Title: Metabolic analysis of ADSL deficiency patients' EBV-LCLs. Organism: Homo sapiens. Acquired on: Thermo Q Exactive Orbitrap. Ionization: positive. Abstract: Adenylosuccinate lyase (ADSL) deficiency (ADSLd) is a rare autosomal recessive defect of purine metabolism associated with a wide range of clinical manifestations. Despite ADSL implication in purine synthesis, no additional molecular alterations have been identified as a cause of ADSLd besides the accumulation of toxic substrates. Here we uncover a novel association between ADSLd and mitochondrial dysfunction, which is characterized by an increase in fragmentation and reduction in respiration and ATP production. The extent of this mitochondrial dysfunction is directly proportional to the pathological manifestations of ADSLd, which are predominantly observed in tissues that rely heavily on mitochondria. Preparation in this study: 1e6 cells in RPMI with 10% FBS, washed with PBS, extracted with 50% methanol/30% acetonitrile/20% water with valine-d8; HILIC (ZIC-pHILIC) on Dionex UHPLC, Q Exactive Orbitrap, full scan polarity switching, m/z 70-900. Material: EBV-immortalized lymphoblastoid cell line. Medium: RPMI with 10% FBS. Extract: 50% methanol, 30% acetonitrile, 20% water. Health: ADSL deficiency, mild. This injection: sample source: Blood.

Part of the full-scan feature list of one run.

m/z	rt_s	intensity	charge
247.965	712	9.3e4	-
349.054	714	9.2e5	1
98.984	714	3.4e5	-
185.990	714	3.2e5	-
137.046	714	3.1e5	-
207.972	714	2.0e5	-
371.036	714	1.7e5	-
212.063	714	1.7e5	-
309.204	714	1.5e5	-
295.150	714	8.0e4	-
261.121	715	4.4e5	-
164.930	715	3.5e5	-
89.071	715	1.9e5	-
145.134	715	1.8e5	-
358.050	715	1.0e5	-
226.107	715	7.9e4	-
164.008	716	4.4e5	-
559.158	716	2.5e5	-
283.967	716	2.1e5	-
126.074	716	1.1e5	-
348.070	717	6.6e5	1
171.076	717	1.9e5	-
218.125	717	1.9e5	-
639.124	717	1.8e5	-
205.035	717	1.8e5	-
118.061	717	1.1e5	-
184.065	717	8.0e4	-
227.139	717	7.8e4	-
335.074	719	2.9e5	-
103.955	719	1.9e5	-
185.092	719	1.3e5	-
212.113	719	8.7e4	-
133.061	719	8.2e4	-
268.154	719	8.1e4	-
293.098	721	1.4e5	-
217.988	722	8.1e4	-
373.911	724	3.1e5	-
450.019	725	2.5e5	-
300.983	725	1.0e5	-
311.964	725	9.7e4	-
316.961	726	2.7e5	-
528.839	726	1.1e5	-
236.995	726	9.9e4	-
353.920	728	2.1e5	-
116.011	728	1.6e5	-
196.961	728	1.4e5	-
190.957	728	1.2e5	-
137.065	728	9.9e4	-
176.961	729	2.8e5	-
414.897	729	1.4e5	-
357.934	729	1.1e5	-
409.941	729	1.0e5	-
392.915	729	8.4e4	-
218.984	730	4.4e5	-
336.894	730	4.4e5	-
430.862	730	2.6e5	-
256.928	730	2.4e5	-
243.026	730	8.5e4	-
416.860	731	5.4e5	-
118.089	731	1.8e5	-
184.048	731	1.5e5	-
414.884	731	1.3e5	-
188.958	731	1.2e5	-
98.984	733	7.1e5	-
218.943	733	1.4e5	-
148.087	733	1.4e5	-
438.842	735	6.9e5	-
433.887	735	3.0e5	-
260.011	735	2.3e5	-
229.045	736	1.7e5	-
275.934	736	1.3e5	-
279.686	736	8.9e4	-
447.068	738	6.3e5	1
358.876	738	2.2e5	-
324.059	738	2.1e5	-
212.106	739	1.5e5	-
175.083	739	8.3e4	-
767.007	740	1.7e5	-
191.066	740	1.3e5	-
578.775	740	8.8e4	-
104.103	741	4.6e5	-
104.101	741	2.0e5	-
766.545	741	1.6e5	-
711.864	741	1.5e5	-
210.170	741	1.3e5	-
104.102	743	2.3e5	-
104.094	743	1.6e5	-
712.437	743	1.0e5	-
712.364	744	2.9e5	-
766.468	744	1.2e5	-
719.934	744	1.0e5	-
766.776	745	4.5e5	-
830.341	745	2.0e5	-
153.102	745	1.2e5	-
181.122	745	9.4e4	-
210.113	745	7.9e4	-
196.097	746	8.9e4	-
104.104	748	5.5e5	-
104.118	748	2.9e5	-
712.150	748	2.2e5	-
